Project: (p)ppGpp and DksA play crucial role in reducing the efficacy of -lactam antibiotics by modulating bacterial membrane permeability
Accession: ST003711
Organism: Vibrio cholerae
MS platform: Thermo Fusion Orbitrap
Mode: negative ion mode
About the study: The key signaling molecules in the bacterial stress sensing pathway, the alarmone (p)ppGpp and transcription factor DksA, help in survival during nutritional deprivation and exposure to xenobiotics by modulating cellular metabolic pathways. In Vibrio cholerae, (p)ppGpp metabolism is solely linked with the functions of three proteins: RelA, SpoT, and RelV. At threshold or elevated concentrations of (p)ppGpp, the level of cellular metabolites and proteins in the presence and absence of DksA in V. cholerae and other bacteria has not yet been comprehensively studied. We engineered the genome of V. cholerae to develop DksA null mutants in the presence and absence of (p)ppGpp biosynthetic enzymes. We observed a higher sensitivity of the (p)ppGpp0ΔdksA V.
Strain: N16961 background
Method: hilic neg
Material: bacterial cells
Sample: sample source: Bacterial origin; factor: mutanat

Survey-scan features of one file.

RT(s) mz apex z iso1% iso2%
60 691.4558 7.0e5 1 40 -
60 693.4717 6.1e5 1 37 9
60 773.5343 1.0e5 1 49 -
60 689.4402 7.9e4 1 39 -
60 665.4406 7.6e4 1 37 -
60 759.5187 6.6e4 - - -
60 817.4646 6.1e4 1 43 -
62 112.9854 5.2e6 1 2 -
62 68.9955 4.4e5 - - -
62 143.1076 4.3e5 - - -
62 351.2905 2.4e5 1 23 -
62 323.2593 2.0e5 - - -
62 485.0689 1.6e5 - - -
62 642.4099 7.4e4 - - -
62 528.4170 6.7e4 - - -
63 255.2331 1.2e7 1 18 1
63 283.2644 5.3e6 1 19 2
63 281.2488 2.2e6 1 18 -
63 126.9048 3.7e5 - - -
63 239.1290 2.3e5 - - -
63 313.0786 2.0e5 - - -
63 658.5169 1.5e5 1 57 -
63 443.2474 1.4e5 - - -
63 269.2487 1.4e5 - - -
63 353.2100 1.3e5 - - -
63 403.0657 8.3e4 - - -
63 264.9345 8.3e4 - - -
63 279.2331 6.3e4 - - -
65 227.2017 2.4e7 1 15 1
65 389.2910 9.5e6 1 22 2
65 253.2175 6.3e6 1 17 -
65 417.3223 5.2e6 1 24 3
65 417.2511 3.1e6 1 22 2
65 269.2124 2.7e6 1 16 -
65 602.4539 1.7e6 1 34 -
65 390.2399 1.3e6 1 22 2
65 375.2745 1.1e6 1 24 -
65 749.4975 7.7e5 1 48 12
65 403.3067 7.4e5 1 26 -
65 329.0471 6.8e5 - - -
